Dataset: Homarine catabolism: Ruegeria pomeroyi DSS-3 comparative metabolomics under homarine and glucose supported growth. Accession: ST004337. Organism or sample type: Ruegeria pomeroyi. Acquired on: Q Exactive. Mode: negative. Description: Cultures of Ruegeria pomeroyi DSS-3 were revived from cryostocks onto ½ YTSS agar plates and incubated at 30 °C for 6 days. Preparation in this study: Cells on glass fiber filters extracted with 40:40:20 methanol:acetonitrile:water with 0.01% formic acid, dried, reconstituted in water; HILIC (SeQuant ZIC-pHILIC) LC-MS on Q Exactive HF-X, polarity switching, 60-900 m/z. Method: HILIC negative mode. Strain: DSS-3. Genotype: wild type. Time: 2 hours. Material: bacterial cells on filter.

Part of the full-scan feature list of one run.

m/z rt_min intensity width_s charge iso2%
108.0191 2.60 9.7e4 12 - -
93.0082 2.60 7.7e4 7 - -
61.0027 2.60 7.0e4 7 - -
123.0189 2.60 5.3e4 13 - -
115.0025 2.60 5.1e4 164 - -
226.9107 2.62 3.9e4 15 - -
85.0395 2.63 3.6e4 17 - -
206.0464 2.67 4.0e4 14 - -
208.9341 2.67 3.6e4 17 - -
145.0510 2.70 2.2e5 16 - -
131.0353 2.70 1.6e5 4 - -
77.9684 2.70 9.5e4 21 - -
165.0191 2.70 4.9e4 16 - -
116.0342 2.71 4.5e4 35 - -
206.1625 2.73 4.1e4 11 - -
226.9064 2.73 3.8e4 17 - -
474.2860 2.74 4.4e4 10 - -
228.0694 2.74 3.9e4 13 - -
126.9040 2.76 3.4e4 7 - -
156.9432 2.78 4.2e4 15 - -
65.9973 2.79 1.8e5 10 - -
127.0502 2.79 5.1e4 12 - -
120.0556 2.81 3.1e5 7 - -
145.0511 2.81 3.0e5 6 - -
134.0349 2.81 2.6e5 4 - -
92.0242 2.81 2.6e5 6 - -
163.0617 2.81 2.5e5 4 - -
136.0506 2.81 2.4e5 6 - -
124.0505 2.81 2.2e5 5 - -
122.0349 2.81 2.2e5 4 - -
133.0510 2.81 2.0e5 4 - -
171.0668 2.81 1.8e5 5 - -
118.0399 2.81 1.8e5 7 - -
130.0400 2.81 1.7e5 7 - -
131.0353 2.81 1.7e5 4 - -
157.0510 2.81 1.7e5 7 - -
147.0667 2.81 1.6e5 6 - -
135.0666 2.81 1.6e5 5 - -
150.0663 2.81 1.6e5 7 - -
159.0667 2.81 1.5e5 6 - -
61.0166 2.81 1.4e5 5 - -
175.0617 2.81 1.3e5 4 - -
177.0773 2.81 1.2e5 6 - -
111.0552 2.81 1.2e5 5 - -
138.0662 2.81 1.2e5 7 - -
162.0665 2.81 1.2e5 4 - -
108.0555 2.81 1.1e5 6 - -
121.0396 2.81 1.1e5 7 - -
189.0774 2.81 1.0e5 6 - -
125.0345 2.81 1.0e5 37 - -
172.0619 2.81 9.3e4 3 - -
198.0779 2.81 9.3e4 7 - -
202.0728 2.81 8.9e4 9 - -
173.0824 2.81 8.5e4 17 - -
134.0713 2.81 8.2e4 6 - -
133.0397 2.81 7.3e4 7 - -
152.0456 2.81 7.1e4 10 - -
225.0890 2.81 7.1e4 8 - -
161.0458 2.81 6.7e4 10 - -
90.0085 2.81 6.3e4 15 - -
160.0619 2.81 5.8e4 9 - -
187.0614 2.81 5.5e4 8 - -
173.0457 2.81 5.4e4 12 - -
200.0936 2.81 5.3e4 15 - -
140.0455 2.81 4.8e4 9 - -
123.0189 2.81 4.8e4 26 - -
135.0302 2.81 4.6e4 8 - -
98.0348 2.81 4.0e4 8 - -
146.0349 2.81 3.6e4 10 - -
135.0554 2.81 3.5e4 17 - -
67.0289 2.82 7.3e4 19 - -
76.0109 2.82 6.5e4 13 - -
116.0243 2.82 5.8e4 19 - -
257.0779 2.82 4.9e4 27 - -
61.0045 2.82 4.8e4 12 - -
165.0773 2.82 4.8e4 32 - -
248.0799 2.84 5.4e4 16 - -
61.0058 2.84 4.0e4 12 - -
119.0603 2.85 4.4e4 43 - -
66.0085 2.90 1.5e5 9 - -
76.9868 2.90 1.4e5 7 - -
111.0188 2.90 1.3e5 29 - -
69.0081 2.90 9.7e4 18 - -
162.0776 2.90 7.4e4 17 - -
138.0298 2.90 5.5e4 11 - -
190.0728 2.90 4.7e4 10 - -
258.9211 2.92 4.9e4 38 - -
126.0298 2.92 4.8e4 18 - -
336.8988 2.92 4.2e4 27 - -
337.3308 2.93 3.7e4 13 - -
118.0036 2.93 3.5e4 19 - -
187.0617 2.95 3.6e4 6 - -
250.1449 2.96 3.3e4 6 - -
339.1998 2.98 4.8e4 8 - -
159.0483 2.98 4.1e4 21 - -
140.9851 2.98 3.8e4 10 - -
82.9597 2.98 3.8e4 8 - -
98.0235 2.99 1.1e5 8 - -
115.0057 2.99 5.7e4 96 - -
226.9008 3.01 4.4e4 25 - -
88.9868 3.01 4.4e4 65 - -
61.0262 3.03 5.5e4 49 - -
206.0464 3.03 3.9e4 8 - -
157.0861 3.03 3.4e4 16 - -
133.9907 3.04 5.2e4 24 - -
206.1624 3.04 3.7e4 39 - -
189.0775 3.06 4.9e4 8 - -
128.0534 3.07 6.7e4 21 - -
78.9176 3.09 4.1e4 16 - -
103.0388 3.09 3.8e4 17 - -
61.0165 3.10 1.6e5 5 - -
121.0032 3.12 3.4e4 10 - -
214.0809 3.14 1.1e5 23 - -
61.0263 3.14 5.3e4 17 - -
130.0568 3.14 4.9e4 14 - -
165.0772 3.14 3.6e4 11 - -
336.8987 3.15 4.3e4 32 - -
250.1447 3.15 4.2e4 14 - -
233.0664 3.17 1.9e5 28 - -
61.0028 3.17 7.9e4 12 - -
72.9919 3.17 4.6e4 8 - -
195.9054 3.18 5.9e4 21 - -
215.0558 3.18 3.8e4 6 - -
248.0799 3.20 4.7e4 14 - -
337.3307 3.22 3.9e4 9 - -
84.9895 3.22 3.4e4 6 - -
80.9156 3.25 4.8e4 73 - -
136.9904 3.26 9.8e4 23 - -
238.1277 3.26 5.0e4 80 - -
164.0344 3.28 3.4e4 16 - -
61.0165 3.31 1.4e5 10 - -
226.8972 3.31 3.9e4 14 - -
248.9732 3.33 1.3e5 199 - -
61.0173 3.33 1.1e5 10 - -
140.9851 3.33 4.7e4 29 - -
228.0695 3.34 4.5e4 6 - -
234.9323 3.34 3.9e4 12 - -
82.0479 3.36 7.7e4 68 - -
258.9212 3.36 5.9e4 29 - -
474.2859 3.36 4.6e4 31 - -
241.2172 3.36 3.6e4 12 - -
61.0139 3.37 6.4e4 16 - -
61.0270 3.37 4.9e4 12 - -
216.0887 3.37 3.7e4 9 - -
146.0237 3.39 4.4e4 10 - -
61.0014 3.41 1.4e5 10 - -
89.0133 3.41 5.5e4 16 - -
108.0385 3.41 4.6e4 14 - -
337.3306 3.41 4.1e4 13 - -
61.0257 3.42 4.2e4 12 - -
339.2000 3.44 5.1e4 9 - -
93.0446 3.44 4.2e4 21 - -
187.0617 3.45 3.8e4 22 - -
151.0616 3.45 3.6e4 7 - -
120.0556 3.47 3.1e5 4 - -
121.0508 3.47 2.3e5 12 - -
134.0350 3.47 2.3e5 12 - -
123.0553 3.47 2.2e5 7 - -
133.0509 3.47 2.2e5 12 - -
105.0446 3.47 2.1e5 23 - -
150.0663 3.47 2.0e5 6 - -
171.0668 3.47 1.9e5 15 - -
130.0400 3.47 1.9e5 22 - -
148.0507 3.47 1.9e5 11 - -
147.0666 3.47 1.7e5 6 - -
159.0668 3.47 1.7e5 7 - -
118.0399 3.47 1.7e5 22 - -
108.0191 3.47 1.6e5 5 - -
122.0349 3.47 1.5e5 3 - -
157.0510 3.47 1.4e5 21 - -
96.0555 3.47 1.1e5 13 - -
119.0603 3.47 7.6e4 27 - -
119.0239 3.47 6.9e4 21 - -
198.0780 3.47 6.9e4 9 - -
90.0086 3.47 6.8e4 25 - -
84.0191 3.47 6.6e4 7 - -
174.0777 3.47 6.6e4 8 - -
140.0455 3.47 6.0e4 5 - -
120.0192 3.47 5.8e4 7 - -
165.0773 3.47 5.8e4 58 - -
160.0507 3.47 4.8e4 8 - -
148.0619 3.47 4.4e4 9 - -
135.0302 3.47 4.2e4 10 - -
200.0936 3.47 4.2e4 12 - -
150.0300 3.47 4.0e4 9 - -
122.0237 3.47 3.8e4 9 - -
65.9973 3.48 3.1e5 5 - -
110.0348 3.48 2.6e5 5 - -
163.0617 3.48 2.5e5 6 - -
136.0506 3.48 2.3e5 5 - -
66.0085 3.48 2.3e5 8 - -
138.0663 3.48 2.0e5 5 - -
107.0239 3.48 1.7e5 5 - -
111.0552 3.48 1.7e5 7 - -
99.0188 3.48 1.7e5 8 - -
95.0239 3.48 1.7e5 6 - -
69.0082 3.48 1.7e5 9 - -
134.0714 3.48 1.3e5 5 - -
93.0082 3.48 1.3e5 7 - -
108.0555 3.48 1.3e5 7 - -
